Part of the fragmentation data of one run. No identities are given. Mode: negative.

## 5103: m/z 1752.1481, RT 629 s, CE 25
mz & RA \\
112.9841 & 999 \\
142.6808 & 105 \\
210.0710 & 105 \\
301.5407 & 391 \\
392.3725 & 114 \\
396.9395 & 116 \\
510.6273 & 146 \\
542.4785 & 145 \\
545.8068 & 128 \\
1349.6577 & 141 \\

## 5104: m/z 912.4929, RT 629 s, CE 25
mz & RA \\
126.9032 & 999 \\
197.2267 & 48 \\
268.7370 & 44 \\
279.2308 & 146 \\
283.2614 & 68 \\
770.5638 & 121 \\

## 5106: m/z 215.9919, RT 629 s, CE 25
mz & RA \\
144.0073 & 18 \\
215.9914 & 999 \\

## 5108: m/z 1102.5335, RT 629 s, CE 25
mz & RA \\
100.9376 & 37 \\
112.9838 & 999 \\
144.9046 & 58 \\
180.8981 & 95 \\
180.9714 & 169 \\
248.8975 & 65 \\
248.9589 & 181 \\
251.2046 & 36 \\
282.1482 & 43 \\
856.3682 & 54 \\

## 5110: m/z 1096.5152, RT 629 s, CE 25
mz & RA \\
114.0669 & 51 \\
126.9039 & 55 \\
136.1063 & 44 \\
146.9598 & 81 \\
157.1114 & 61 \\
174.9543 & 999 \\
230.8797 & 72 \\
242.9419 & 400 \\

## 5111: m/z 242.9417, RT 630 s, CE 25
mz & RA \\
146.9592 & 278 \\
174.9541 & 999 \\

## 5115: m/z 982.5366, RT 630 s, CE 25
mz & RA \\
102.9746 & 142 \\
112.9839 & 999 \\
117.1088 & 140 \\
126.9033 & 244 \\
168.0444 & 149 \\
174.9544 & 350 \\
332.3279 & 170 \\
620.3840 & 168 \\
846.4767 & 419 \\

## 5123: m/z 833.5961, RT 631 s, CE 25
mz & RA \\
168.0404 & 74 \\
279.2316 & 672 \\
280.2345 & 999 \\
281.2372 & 508 \\
282.2393 & 127 \\
283.2623 & 256 \\
284.2661 & 347 \\
285.2661 & 149 \\
772.5698 & 85 \\
773.5772 & 714 \\

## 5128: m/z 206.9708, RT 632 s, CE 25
mz & RA \\
118.9912 & 147 \\
121.0280 & 46 \\
162.9810 & 999 \\
164.8935 & 53 \\
206.9708 & 449 \\

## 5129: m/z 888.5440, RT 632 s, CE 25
mz & RA \\
96.9582 & 999 \\
98.9542 & 335 \\
102.9550 & 781 \\
303.2357 & 201 \\
363.9496 & 180 \\
435.2129 & 178 \\
618.4791 & 213 \\
789.4291 & 186 \\

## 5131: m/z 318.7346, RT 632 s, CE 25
mz & RA \\
126.9037 & 14 \\
144.8968 & 10 \\
184.1532 & 11 \\
318.7349 & 999 \\

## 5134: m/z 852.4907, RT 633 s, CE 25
mz & RA \\
144.9117 & 116 \\
255.2292 & 255 \\
281.2465 & 803 \\
283.2618 & 344 \\
284.2647 & 212 \\
303.2306 & 999 \\
304.2335 & 362 \\
716.5206 & 589 \\
767.5322 & 260 \\
784.4901 & 145 \\

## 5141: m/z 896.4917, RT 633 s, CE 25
mz & RA \\
126.9028 & 115 \\
279.9891 & 67 \\
283.2623 & 118 \\
297.9989 & 221 \\
303.2303 & 271 \\
413.2198 & 72 \\
433.1875 & 202 \\
564.2589 & 383 \\
584.2285 & 215 \\
896.4932 & 999 \\

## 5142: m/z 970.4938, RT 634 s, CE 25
mz & RA \\
112.9836 & 278 \\
197.2261 & 48 \\
210.1156 & 46 \\
283.2626 & 348 \\
303.2305 & 999 \\
480.3090 & 63 \\
570.2015 & 50 \\
766.5341 & 734 \\
834.5222 & 139 \\

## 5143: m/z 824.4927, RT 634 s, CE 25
mz & RA \\
161.1346 & 31 \\
259.2410 & 57 \\
283.2622 & 335 \\
303.2303 & 999 \\
361.1906 & 47 \\
467.1919 & 31 \\
480.3069 & 90 \\
766.5352 & 309 \\
824.4924 & 427 \\

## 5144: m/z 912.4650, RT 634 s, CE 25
mz & RA \\
285.9764 & 342 \\
303.2307 & 107 \\
534.2228 & 161 \\
536.2407 & 429 \\
552.2350 & 250 \\
556.2070 & 121 \\
580.2316 & 999 \\
600.1990 & 279 \\
820.4553 & 800 \\
912.4514 & 194 \\

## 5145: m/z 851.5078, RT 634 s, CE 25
mz & RA \\
259.2412 & 78 \\
283.2618 & 429 \\
284.2646 & 104 \\
303.2305 & 999 \\
304.2348 & 345 \\
480.3101 & 103 \\
766.5323 & 223 \\
767.5372 & 211 \\
837.9796 & 49 \\
851.5155 & 305 \\

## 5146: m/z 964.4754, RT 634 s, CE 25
mz & RA \\
146.9593 & 77 \\
174.9546 & 338 \\
184.7812 & 50 \\
274.2543 & 51 \\
297.9990 & 134 \\
303.2323 & 89 \\
433.1830 & 72 \\
564.2636 & 233 \\
584.2233 & 68 \\
896.4914 & 999 \\

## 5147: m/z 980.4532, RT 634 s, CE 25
mz & RA \\
146.9367 & 295 \\
190.9261 & 229 \\
201.0602 & 148 \\
536.2409 & 258 \\
552.2371 & 175 \\
556.2064 & 147 \\
580.2318 & 999 \\
600.2039 & 260 \\
820.4547 & 739 \\
912.4599 & 298 \\

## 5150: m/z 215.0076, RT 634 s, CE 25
mz & RA \\
214.9590 & 9 \\
214.9686 & 5 \\
215.0077 & 999 \\
215.1267 & 5 \\

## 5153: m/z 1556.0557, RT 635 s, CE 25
mz & RA \\
140.0102 & 47 \\
259.2393 & 49 \\
283.2621 & 464 \\
301.5214 & 45 \\
301.5619 & 39 \\
303.2306 & 999 \\
304.2353 & 48 \\
305.2373 & 37 \\
480.3060 & 89 \\
766.5338 & 440 \\

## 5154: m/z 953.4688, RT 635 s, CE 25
mz & RA \\
308.9681 & 242 \\
473.2005 & 127 \\
499.2139 & 102 \\
501.1930 & 90 \\
529.2212 & 999 \\
549.1900 & 262 \\
575.2271 & 169 \\
593.2309 & 89 \\
621.2361 & 264 \\
861.4575 & 121 \\

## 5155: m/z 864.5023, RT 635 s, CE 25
mz & RA \\
79.9557 & 58 \\
96.9582 & 999 \\
303.2303 & 32 \\
327.2333 & 35 \\

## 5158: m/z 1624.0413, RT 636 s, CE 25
mz & RA \\
75.0699 & 118 \\
87.6544 & 124 \\
95.0309 & 117 \\
189.0535 & 105 \\
189.4025 & 110 \\
283.2612 & 580 \\
301.5462 & 436 \\
303.2302 & 999 \\
309.6382 & 132 \\
766.5334 & 412 \\

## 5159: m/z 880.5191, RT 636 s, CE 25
mz & RA \\
217.9243 & 78 \\
283.2621 & 174 \\
303.2296 & 368 \\
417.2128 & 110 \\
548.2811 & 294 \\
568.2514 & 102 \\
667.3032 & 88 \\
849.6340 & 86 \\
880.5109 & 999 \\

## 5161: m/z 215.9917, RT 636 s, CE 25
mz & RA \\
144.0071 & 22 \\
215.9911 & 999 \\

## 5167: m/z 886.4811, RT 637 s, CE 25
mz & RA \\
96.9584 & 999 \\
112.9835 & 32 \\
126.9028 & 35 \\
241.0095 & 41 \\
283.2624 & 75 \\
303.2301 & 132 \\
313.8533 & 35 \\
766.5278 & 48 \\
886.4777 & 150 \\

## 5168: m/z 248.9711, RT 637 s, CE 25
mz & RA \\
110.9336 & 11 \\
112.9838 & 239 \\
144.8920 & 12 \\
180.9106 & 43 \\
229.7706 & 15 \\
248.9714 & 999 \\

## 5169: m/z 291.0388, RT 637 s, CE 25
mz & RA \\
90.7848 & 31 \\
103.5623 & 28 \\
112.9780 & 30 \\
134.3440 & 30 \\
138.7889 & 27 \\
291.0391 & 999 \\

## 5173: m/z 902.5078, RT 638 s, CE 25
mz & RA \\
112.9837 & 76 \\
259.2418 & 48 \\
283.2621 & 348 \\
303.2307 & 999 \\
480.3063 & 99 \\
766.5349 & 727 \\
834.5203 & 77 \\

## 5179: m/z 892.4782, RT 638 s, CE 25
mz & RA \\
85.0476 & 88 \\
102.9550 & 214 \\
110.9304 & 117 \\
126.9030 & 158 \\
283.2611 & 285 \\
303.2309 & 999 \\
453.3115 & 104 \\
766.5370 & 481 \\
783.3047 & 102 \\
824.4916 & 899 \\

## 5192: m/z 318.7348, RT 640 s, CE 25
mz & RA \\
98.1266 & 20 \\
138.9058 & 22 \\
168.0467 & 17 \\
192.0336 & 19 \\
283.3090 & 20 \\
318.7347 & 999 \\

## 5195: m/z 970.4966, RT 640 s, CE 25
mz & RA \\
112.9836 & 421 \\
155.1646 & 63 \\
283.2617 & 351 \\
303.2309 & 999 \\
314.1402 & 71 \\
447.0760 & 71 \\
448.9884 & 66 \\
653.2050 & 67 \\
766.5380 & 908 \\
834.5189 & 123 \\

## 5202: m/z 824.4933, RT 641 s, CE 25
mz & RA \\
89.0794 & 134 \\
274.9004 & 141 \\
283.2624 & 426 \\
303.2301 & 999 \\
395.2468 & 148 \\
758.8062 & 150 \\
766.5389 & 379 \\
824.4877 & 276 \\

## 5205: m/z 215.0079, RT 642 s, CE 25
mz & RA \\
214.9584 & 9 \\
215.0079 & 999 \\
215.1267 & 5 \\

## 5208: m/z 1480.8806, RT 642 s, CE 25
mz & RA \\
77.9394 & 122 \\
87.0070 & 306 \\
110.9388 & 154 \\
144.8916 & 113 \\
158.0437 & 163 \\
306.0806 & 999 \\
396.7299 & 142 \\
1480.8696 & 322 \\

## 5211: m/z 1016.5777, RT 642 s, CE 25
mz & RA \\
82.0664 & 62 \\
88.9824 & 65 \\
110.9402 & 83 \\
112.9838 & 999 \\
181.8265 & 63 \\
231.0729 & 98 \\

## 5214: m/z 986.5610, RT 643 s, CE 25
mz & RA \\
89.1129 & 33 \\
104.9519 & 41 \\
118.9642 & 36 \\
146.9593 & 316 \\
174.9542 & 999 \\
478.5585 & 36 \\
489.6923 & 31 \\
508.4510 & 38 \\
550.9814 & 38 \\

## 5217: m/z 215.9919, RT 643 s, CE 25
mz & RA \\
144.0072 & 20 \\
215.9914 & 999 \\

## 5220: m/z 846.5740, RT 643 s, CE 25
mz & RA \\
283.2625 & 334 \\
305.2464 & 999 \\
508.3366 & 57 \\
796.5821 & 472 \\

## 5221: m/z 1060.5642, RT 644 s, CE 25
mz & RA \\
112.9838 & 999 \\
136.9079 & 40 \\
180.8966 & 41 \\
180.9714 & 107 \\
248.8974 & 37 \\
248.9586 & 79 \\

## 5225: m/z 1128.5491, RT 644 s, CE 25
mz & RA \\
98.9517 & 67 \\
112.9838 & 999 \\
136.9087 & 82 \\
180.8969 & 108 \\
180.9717 & 212 \\
194.8409 & 82 \\
248.9581 & 284 \\
750.0880 & 80 \\
1092.2871 & 86 \\

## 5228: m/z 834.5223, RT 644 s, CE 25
mz & RA \\
110.9368 & 43 \\
259.2404 & 68 \\
283.2624 & 422 \\
303.1927 & 59 \\
303.2309 & 999 \\
480.3063 & 82 \\
766.5334 & 412 \\

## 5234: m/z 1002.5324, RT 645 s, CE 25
mz & RA \\
78.1114 & 61 \\
102.9470 & 343 \\
146.9368 & 999 \\
188.9831 & 66 \\
190.9265 & 488 \\
217.2769 & 66 \\
630.4867 & 68 \\
640.6151 & 67 \\
678.1170 & 72 \\
817.3380 & 70 \\

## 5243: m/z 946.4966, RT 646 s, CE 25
mz & RA \\
112.9838 & 342 \\
144.8931 & 41 \\
279.2311 & 999 \\
283.2622 & 290 \\
448.6727 & 37 \\
480.3057 & 70 \\
742.5358 & 897 \\
758.2788 & 39 \\
810.5222 & 189 \\
941.0611 & 38 \\

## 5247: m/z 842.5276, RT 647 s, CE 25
mz & RA \\
75.8719 & 62 \\
96.9584 & 135 \\
104.1110 & 65 \\
110.9215 & 76 \\
283.2413 & 343 \\
327.2303 & 999 \\
427.9521 & 78 \\
464.3120 & 297 \\
774.5419 & 832 \\

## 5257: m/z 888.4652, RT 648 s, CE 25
mz & RA \\
110.9320 & 169 \\
112.9838 & 418 \\
285.9766 & 259 \\
536.2408 & 588 \\
553.2263 & 190 \\
576.2036 & 479 \\
580.2311 & 999 \\
587.5948 & 177 \\
796.4573 & 958 \\
888.4595 & 228 \\

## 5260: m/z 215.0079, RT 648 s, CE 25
mz & RA \\
214.9586 & 8 \\
215.0078 & 999 \\

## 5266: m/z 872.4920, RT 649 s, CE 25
mz & RA \\
96.9583 & 89 \\
112.9837 & 205 \\
279.2310 & 228 \\
297.9982 & 141 \\
404.4545 & 92 \\
409.1874 & 235 \\
560.2258 & 123 \\
564.2558 & 305 \\
602.5083 & 98 \\
872.4929 & 999 \\

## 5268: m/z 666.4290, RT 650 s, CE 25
mz & RA \\
126.9032 & 999 \\

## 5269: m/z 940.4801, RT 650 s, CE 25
mz & RA \\
112.9841 & 209 \\
174.9540 & 281 \\
214.0816 & 78 \\
297.9969 & 108 \\
321.9906 & 77 \\
473.6632 & 79 \\
484.1943 & 84 \\
548.9459 & 91 \\
564.2625 & 151 \\
872.4911 & 999 \\

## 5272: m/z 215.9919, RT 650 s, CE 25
mz & RA \\
144.0072 & 26 \\
215.9915 & 999 \\

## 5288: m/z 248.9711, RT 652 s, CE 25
mz & RA \\
112.9838 & 999 \\
180.9107 & 173 \\
248.9714 & 643 \\

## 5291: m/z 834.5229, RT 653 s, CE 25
mz & RA \\
259.2413 & 95 \\
283.2626 & 530 \\
303.2306 & 999 \\
480.3056 & 136 \\
766.5368 & 507 \\

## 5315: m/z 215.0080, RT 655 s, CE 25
mz & RA \\
214.9593 & 7 \\
215.0078 & 999 \\
215.0464 & 6 \\
215.0573 & 7 \\
215.1268 & 6 \\

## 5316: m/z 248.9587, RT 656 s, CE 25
mz & RA \\
112.9838 & 999 \\
180.9108 & 153 \\

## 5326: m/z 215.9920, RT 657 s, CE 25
mz & RA \\
144.0070 & 23 \\
215.9918 & 999 \\

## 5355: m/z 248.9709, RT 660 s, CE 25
mz & RA \\
112.9838 & 999 \\
180.9105 & 164 \\
248.9713 & 541 \\

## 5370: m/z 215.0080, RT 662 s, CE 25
mz & RA \\
214.9595 & 5 \\
214.9691 & 6 \\
215.0078 & 999 \\
215.0470 & 6 \\
215.0570 & 9 \\

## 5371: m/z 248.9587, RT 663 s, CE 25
mz & RA \\
112.9838 & 999 \\
136.9079 & 45 \\
180.9108 & 148 \\

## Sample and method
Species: Mus musculus
Mass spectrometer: Thermo Q Exactive Plus Orbitrap
Study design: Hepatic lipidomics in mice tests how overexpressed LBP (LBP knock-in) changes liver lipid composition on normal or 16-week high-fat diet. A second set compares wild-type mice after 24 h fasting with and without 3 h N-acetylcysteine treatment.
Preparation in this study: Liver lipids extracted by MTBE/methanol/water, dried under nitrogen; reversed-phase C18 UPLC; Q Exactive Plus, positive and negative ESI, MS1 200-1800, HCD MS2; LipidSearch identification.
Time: 16 weeks
Treatment: high-fat diet
Material: liver
Method: negative mode, reversed phase C18
Genotype: LBP overexpression knock-in (LBP KI/KI)
Project: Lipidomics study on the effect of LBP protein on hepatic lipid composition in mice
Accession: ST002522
